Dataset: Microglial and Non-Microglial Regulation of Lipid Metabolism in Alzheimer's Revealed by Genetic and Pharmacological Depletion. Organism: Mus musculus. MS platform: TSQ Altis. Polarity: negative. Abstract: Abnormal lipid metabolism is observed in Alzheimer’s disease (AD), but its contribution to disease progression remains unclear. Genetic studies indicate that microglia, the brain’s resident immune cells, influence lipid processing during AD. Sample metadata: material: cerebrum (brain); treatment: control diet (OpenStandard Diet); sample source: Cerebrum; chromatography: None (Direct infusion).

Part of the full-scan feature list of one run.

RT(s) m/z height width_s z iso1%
21 732.7 2.8e4 12 - -
21 735.5 2.6e4 10 - -
21 954.9 2.2e4 13 - -
21 859.9 2.2e4 6 - -
21 706.4 2.0e4 13 1 51
21 731.4 1.9e4 10 - -
21 974.4 1.9e4 14 - -
21 712.6 1.6e4 35 - -
21 717.0 1.6e4 7 - -
21 997.6 1.4e4 5 - -
22 837.6 5.7e4 30 - -
22 876.6 5.7e4 29 1 61
22 672.4 5.2e4 7 - -
22 872.6 3.4e4 30 - -
22 823.3 3.3e4 4 - -
22 827.0 3.2e4 4 - -
22 870.6 3.1e4 33 - -
22 913.5 3.1e4 13 - -
22 657.4 3.0e4 8 - -
22 797.5 2.9e4 14 - -
22 955.6 2.5e4 31 1 82
22 655.4 2.5e4 32 - -
22 737.3 2.4e4 5 - -
22 907.0 2.2e4 6 - -
22 875.5 2.1e4 35 - -
22 654.6 2.1e4 29 - -
22 952.4 2.1e4 30 - -
22 855.9 2.1e4 6 - -
22 912.5 2.0e4 8 - -
22 988.7 2.0e4 11 - -
22 958.4 1.9e4 10 - -
22 618.4 1.8e4 12 - -
22 831.2 1.7e4 8 - -
22 930.2 1.7e4 10 - -
22 853.2 1.7e4 13 - -
22 990.1 1.6e4 5 - -
22 956.9 1.6e4 5 - -
22 652.7 8.9e3 10 - -
22 834.6 1.1e6 30 1 44
22 810.7 7.8e4 32 - -
22 776.6 7.1e4 30 1 61
22 723.5 5.8e4 30 - -
22 833.5 4.5e4 32 - -
22 771.5 3.9e4 8 - -
22 850.6 3.7e4 10 1 74
22 942.5 3.3e4 11 1 77
22 785.7 3.2e4 6 - -
22 739.3 3.2e4 10 - -
22 940.5 2.9e4 6 1 88
22 705.4 2.8e4 11 - -
22 919.7 2.7e4 10 1 92
22 945.4 2.6e4 28 - -
22 967.2 2.5e4 2 - -
22 736.4 2.5e4 8 - -
22 918.6 2.5e4 8 - -
22 901.5 2.5e4 29 - -
22 910.4 2.5e4 9 1 78
22 953.6 2.4e4 12 - -
22 923.5 2.4e4 8 - -
22 725.3 2.3e4 3 - -
22 612.4 2.3e4 32 - -
22 630.4 2.0e4 10 - -
22 633.3 1.9e4 8 - -
22 979.7 1.9e4 27 1 97
22 962.5 1.9e4 32 - -
22 964.7 1.9e4 29 - -
22 829.6 1.8e4 29 - -
22 982.8 1.7e4 11 - -
22 973.4 1.7e4 12 - -
23 778.6 2.7e5 30 1 43
23 766.6 2.5e5 28 - -
23 748.6 2.1e5 28 - -
23 798.7 1.0e5 28 1 49
23 747.6 7.8e4 28 - -
23 772.6 7.1e4 29 - -
23 744.5 6.8e4 30 - -
23 773.6 6.4e4 28 - -
23 728.6 5.7e4 35 1 64
23 860.6 5.5e4 27 1 69
23 613.4 5.1e4 29 1 38
23 797.8 4.6e4 30 - -
23 646.5 4.2e4 6 - -
23 782.7 4.2e4 7 - -
23 783.6 4.0e4 6 - -
23 734.7 3.9e4 7 - -
23 818.6 3.9e4 26 1 50
23 716.5 3.8e4 30 - -
23 830.6 3.6e4 30 - -
23 793.6 3.5e4 9 - -
23 892.7 3.4e4 31 1 86
23 926.5 3.4e4 3 1 90
23 908.7 3.2e4 30 - -
23 733.4 3.2e4 4 - -
23 732.3 3.1e4 7 - -
23 741.4 3.1e4 5 - -
23 827.8 3.0e4 5 - -
23 921.4 2.9e4 28 - -
23 626.4 2.8e4 10 - -
23 631.4 2.6e4 6 - -
23 925.6 2.5e4 7 - -
